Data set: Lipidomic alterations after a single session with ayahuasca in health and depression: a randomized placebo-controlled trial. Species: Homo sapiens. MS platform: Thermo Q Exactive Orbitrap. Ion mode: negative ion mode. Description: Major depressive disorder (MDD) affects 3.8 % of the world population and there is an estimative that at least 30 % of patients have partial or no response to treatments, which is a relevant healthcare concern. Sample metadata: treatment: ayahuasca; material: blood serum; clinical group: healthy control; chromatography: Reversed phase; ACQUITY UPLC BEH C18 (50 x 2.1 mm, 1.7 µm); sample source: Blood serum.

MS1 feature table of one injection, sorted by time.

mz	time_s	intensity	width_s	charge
306.0580	58	1.6e5	6	-
201.0349	58	1.5e5	3	-
149.0454	58	8.9e4	4	-
176.9837	58	7.6e4	10	-
195.0866	58	7.6e4	6	-
818.5828	58	7.3e4	13	-
209.0043	59	2.2e5	23	-
277.1809	59	1.6e5	4	-
163.0612	59	1.6e5	5	-
208.9850	59	1.5e5	4	-
597.2548	59	1.0e5	4	-
350.1255	59	9.2e4	4	-
463.0125	59	8.2e4	38	-
227.0924	59	7.6e4	15	-
135.0314	60	3.0e5	4	-
169.1235	60	1.6e5	6	-
141.0259	60	9.5e4	4	-
379.1560	60	9.0e4	6	-
379.0550	60	8.2e4	17	-
398.9273	60	7.3e4	7	-
467.1924	60	2.5e5	4	-
418.9129	60	2.5e5	33	-
407.1711	60	1.2e5	4	-
300.0096	60	7.9e4	45	-
151.0400	61	3.7e5	10	-
181.0719	61	2.4e5	5	-
217.0483	61	2.2e5	6	-
136.0166	61	1.5e5	7	-
440.9493	61	1.3e5	29	-
433.2081	61	1.0e5	7	-
184.0979	61	7.9e4	8	-
123.0565	61	7.2e4	10	-
309.1742	62	3.2e5	5	-
375.1813	62	3.2e5	5	1
144.0276	62	1.6e5	5	-
283.1187	62	1.0e5	7	-
219.0455	62	1.0e5	3	-
213.0558	62	8.7e4	4	-
300.0842	62	8.4e4	8	-
382.1306	62	7.2e4	4	-
303.1450	62	7.1e4	8	-
135.0452	63	2.3e5	19	-
241.1809	63	1.1e5	15	-
517.2055	63	1.1e5	5	-
141.0114	63	4.3e5	45	-
357.1557	63	4.0e5	6	1
277.1081	63	3.9e5	5	-
514.3244	63	2.7e5	4	-
146.9598	63	1.4e5	9	-
500.9160	63	1.2e5	21	-
415.1974	63	1.0e5	10	-
263.0126	63	9.9e4	27	-
343.1397	63	9.2e4	7	-
146.0248	64	2.5e5	7	-
291.0077	64	2.0e5	19	-
487.3057	64	1.9e5	4	-
181.0095	64	1.4e5	30	-
407.1456	64	1.1e5	4	-
183.1389	64	1.1e5	6	-
401.2180	64	9.4e4	51	-
116.0799	64	7.4e4	19	-
468.3076	64	7.3e4	16	-
463.1976	65	2.1e5	5	-
144.0454	65	2.0e5	7	-
421.2242	65	1.8e5	5	-
496.8903	65	1.6e5	33	-
112.0517	65	1.4e5	4	-
556.8568	65	1.3e5	23	-
168.0303	65	7.8e4	28	-
480.1874	66	3.9e5	5	-
396.1461	66	2.5e5	7	-
393.1717	66	2.1e5	7	-
255.9602	66	2.0e5	55	-
353.2004	66	1.6e5	5	-
396.8764	66	1.6e5	25	-
285.0856	66	1.4e5	10	-
301.1445	66	1.1e5	7	-
424.1976	66	7.9e4	6	-
382.9153	66	7.2e4	17	-
140.9729	66	2.2e5	13	-
316.9243	66	1.5e5	36	-
237.9498	66	1.1e5	18	-
248.0801	66	9.8e4	21	-
165.0408	66	9.6e4	14	-
456.8431	66	8.1e4	5	-
475.8535	66	7.7e4	32	-
158.0611	67	1.2e5	5	-
274.9718	68	4.0e5	67	-
212.0905	68	4.0e5	9	-
796.3556	68	2.4e5	5	1
769.3360	68	1.6e5	5	1
146.9600	68	1.5e5	13	-
397.2259	68	1.1e5	5	-
334.9929	68	1.0e5	55	-
131.0614	68	7.5e4	76	-
491.2289	69	3.1e5	4	1
148.9701	69	2.8e5	277	-
376.8913	69	1.3e5	32	-
141.0261	69	1.2e5	7	-
415.8869	69	1.1e5	36	-
